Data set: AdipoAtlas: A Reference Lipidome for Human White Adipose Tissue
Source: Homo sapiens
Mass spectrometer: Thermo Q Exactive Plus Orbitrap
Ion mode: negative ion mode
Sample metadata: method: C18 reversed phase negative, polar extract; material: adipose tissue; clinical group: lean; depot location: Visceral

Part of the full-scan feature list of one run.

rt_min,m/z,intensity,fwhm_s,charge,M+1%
2.18,401.103,4.3e4,9,-,-
2.18,433.093,3.9e4,12,-,-
2.19,429.151,2.2e5,13,1,24
2.19,393.101,1.9e5,12,1,22
2.19,187.134,1.5e5,15,-,-
2.19,329.153,1.2e5,11,1,20
2.19,387.286,1.0e5,10,1,21
2.19,272.036,7.9e4,10,-,-
2.19,378.153,7.3e4,11,1,21
2.19,587.359,5.4e4,6,1,52
2.19,422.035,3.9e4,11,-,-
2.19,413.125,3.7e4,14,-,-
2.19,419.122,3.5e4,11,-,-
2.19,361.163,8.7e5,12,1,20
2.19,236.105,7.4e5,11,1,14
2.19,221.155,5.2e5,12,1,16
2.19,409.145,4.4e5,12,1,19
2.19,428.069,4.0e5,13,1,18
2.19,418.041,3.2e5,13,1,16
2.19,438.098,3.2e5,13,1,19
2.19,381.150,1.8e5,12,1,21
2.19,220.146,1.7e5,11,1,14
2.19,423.134,1.3e5,12,1,26
2.19,376.098,1.2e5,10,1,19
2.19,461.088,1.1e5,12,-,-
2.19,351.134,9.7e4,12,1,26
2.19,491.121,9.6e4,12,-,-
2.19,187.942,8.1e4,191,-,-
2.19,640.270,6.6e4,5,1,32
2.19,422.104,6.5e4,13,-,-
2.19,611.317,6.0e4,9,1,45
2.19,529.075,5.5e4,13,-,-
2.19,383.072,5.2e4,11,-,-
2.19,288.937,5.1e4,8,-,-
2.19,559.108,4.4e4,11,-,-
2.19,210.077,4.4e4,12,-,-
2.19,506.085,4.0e4,13,-,-
2.19,117.919,3.9e4,90,-,-
2.19,609.341,3.7e4,9,-,-
2.19,597.063,3.6e4,11,-,-
2.20,310.174,1.4e5,15,-,-
2.22,209.155,6.2e4,16,-,-
2.22,293.187,5.6e4,6,-,-
2.22,143.108,4.7e4,25,-,-
2.25,309.171,6.4e5,16,-,-
2.26,279.160,3.6e4,12,-,-
2.26,148.939,4.1e4,199,-,-
2.28,307.116,8.9e4,12,1,17
2.30,195.139,2.7e5,12,-,-
2.30,377.158,4.5e4,15,-,-
2.31,132.868,9.7e5,57,-,-
2.31,395.244,1.9e5,13,1,22
2.31,322.887,5.1e4,167,-,-
2.33,196.142,3.3e4,13,-,-
2.37,288.937,6.0e4,8,-,-
2.37,236.929,3.6e4,22,-,-
2.39,310.858,4.9e4,95,-,-
2.41,459.203,3.3e4,13,-,-
2.43,548.091,6.3e4,17,-,-
2.43,288.937,6.0e4,9,-,-
2.43,538.062,5.9e4,15,-,-
2.44,132.868,1.0e6,12,-,-
2.44,558.119,6.0e4,15,1,32
2.47,227.129,7.7e4,15,-,-
2.51,194.082,1.9e5,11,-,-
2.52,215.165,3.8e4,14,-,-
2.54,161.850,5.7e4,78,-,-
2.54,163.847,5.7e4,51,-,-
2.54,187.861,4.3e4,97,-,-
2.55,241.946,4.7e4,104,-,-
2.56,249.978,2.7e5,216,-,-
2.58,288.937,5.4e4,3,-,-
2.58,388.874,1.1e5,174,-,-
2.62,456.861,8.9e4,215,-,-
2.64,304.909,5.5e4,98,-,-
2.64,249.150,7.4e4,13,-,-
2.64,207.919,5.9e4,131,-,-
2.64,145.942,4.8e4,139,-,-
2.65,320.886,2.1e5,154,-,-
2.65,288.937,6.9e4,4,-,-
2.65,371.901,6.2e4,194,-,-
2.66,311.223,4.3e4,32,-,-
2.70,288.937,4.9e4,5,-,-
2.71,293.087,8.3e4,18,-,-
2.73,267.197,1.8e5,12,-,-
2.77,311.186,6.2e4,9,-,-
2.78,286.051,1.9e5,11,1,10
2.78,325.202,5.0e4,11,-,-
2.78,313.239,3.2e4,32,-,-
2.79,329.991,4.3e4,12,-,-
2.81,291.103,3.7e4,12,-,-
2.83,294.953,5.9e4,32,-,-
2.83,317.965,4.0e4,11,-,-
2.83,276.022,3.3e4,10,-,-
2.84,132.868,1.0e6,32,-,-
2.84,327.994,6.6e4,12,-,-
2.84,197.808,3.8e4,51,-,-
2.84,319.962,3.2e4,11,-,-
2.85,288.937,5.5e4,7,-,-
2.87,157.123,7.1e4,12,-,-
2.87,229.920,5.9e4,99,-,-
2.89,411.078,4.3e4,14,-,-
2.89,231.917,4.0e4,77,-,-
2.89,189.858,3.3e4,82,-,-
2.90,333.135,5.0e5,13,1,16
2.90,297.153,3.1e5,15,1,22
2.90,160.842,1.5e5,220,-,-
2.90,350.125,1.4e5,13,-,-
2.90,401.123,1.2e5,12,-,-
2.90,323.106,6.8e4,13,-,-
2.90,469.110,6.2e4,12,-,-
2.90,395.106,6.1e4,13,-,-
2.90,463.093,4.9e4,13,-,-
2.90,479.066,3.3e4,13,-,-
2.91,288.936,6.1e4,4,-,-
2.91,219.845,5.4e4,131,-,-
2.92,239.949,1.4e5,165,-,-
2.96,437.254,2.1e5,14,1,27
2.96,294.953,6.2e4,8,-,-
2.99,197.890,4.2e4,141,-,-
3.00,260.916,4.3e4,180,-,-
3.02,300.067,3.2e4,19,-,-
3.03,204.957,3.4e4,249,-,-
3.05,171.139,1.3e5,21,-,-
3.06,288.937,6.5e4,9,-,-
3.06,336.859,4.5e4,11,-,-
3.06,239.165,4.3e4,24,-,-
3.07,293.139,5.9e4,12,-,-
3.15,164.836,4.7e4,155,-,-
3.15,104.947,1.3e5,14,-,-
3.18,288.937,6.8e4,8,-,-
3.19,277.181,1.8e5,11,1,14
3.20,112.986,1.2e6,2,-,-
3.21,239.067,7.1e4,11,-,-
3.21,322.166,5.4e4,13,1,34
3.21,660.168,3.5e4,11,-,-
3.25,288.937,8.4e4,5,-,-
3.28,524.849,6.0e4,190,-,-
3.31,390.874,3.6e4,179,-,-
3.33,288.937,7.4e4,6,-,-
3.36,162.839,1.4e5,191,-,-
3.37,328.904,7.2e4,257,-,-
3.37,501.100,4.8e4,14,1,34
3.37,339.218,4.2e4,11,-,-
3.41,132.868,1.0e6,19,-,-
3.46,288.937,7.3e4,3,-,-
3.46,299.919,4.3e4,291,-,-
3.48,169.833,5.8e4,150,-,-
3.48,277.144,3.4e4,15,-,-
3.50,288.937,8.1e4,10,-,-
3.52,266.140,3.3e4,19,-,-
3.54,312.172,1.7e5,7,-,-
3.55,394.296,1.7e5,13,1,22
3.56,303.154,1.3e5,12,-,-
3.56,547.042,3.9e4,9,-,-
3.58,247.170,7.2e4,13,-,-
3.59,447.144,3.9e4,19,-,-
3.60,433.267,5.8e4,10,1,22
3.60,300.067,6.3e4,10,-,-
3.65,379.156,1.3e5,16,1,25
3.65,479.265,5.1e4,7,1,26
3.66,356.924,3.4e4,5,-,-
3.67,206.973,8.9e5,9,-,-
3.67,167.837,7.1e4,151,-,-
3.67,279.163,3.5e4,9,-,-
3.68,309.174,8.5e5,12,1,15
3.68,415.318,4.1e4,10,-,-
3.69,315.254,9.1e4,13,-,-
3.69,377.162,8.5e4,13,1,18
3.69,288.937,6.7e4,6,-,-
3.69,291.160,5.1e4,12,-,-
3.73,294.953,9.2e4,47,-,-
3.73,271.228,5.1e4,19,-,-
3.75,325.202,2.7e5,11,1,20
3.76,132.868,1.2e6,10,-,-
3.87,477.293,5.2e4,11,1,22
3.95,206.973,9.1e5,17,-,-
3.95,288.937,7.3e4,12,-,-
3.98,132.868,1.1e6,6,-,-
4.02,288.937,8.3e4,6,-,-
4.04,243.196,3.3e4,12,-,-
4.04,521.319,3.9e4,11,-,-
4.08,221.155,7.9e4,10,1,16
4.10,295.228,1.2e5,14,1,21
4.11,288.937,7.9e4,7,-,-
4.12,353.200,4.6e5,12,1,16
4.12,356.924,3.3e4,29,-,-
4.13,294.953,1.1e5,36,-,-
4.13,221.025,7.6e4,382,-,-
4.13,421.188,5.2e4,11,-,-
4.22,277.181,6.9e5,10,1,18
4.22,345.168,6.0e4,10,-,-
4.23,319.228,6.0e4,13,-,-
4.24,293.212,3.3e4,16,-,-
4.25,288.937,8.1e4,5,-,-
4.29,206.973,7.9e5,8,-,-
4.30,132.868,1.1e6,7,-,-
4.30,356.924,3.6e4,8,-,-
4.31,288.937,7.9e4,8,-,-
4.32,421.227,2.7e5,13,1,21
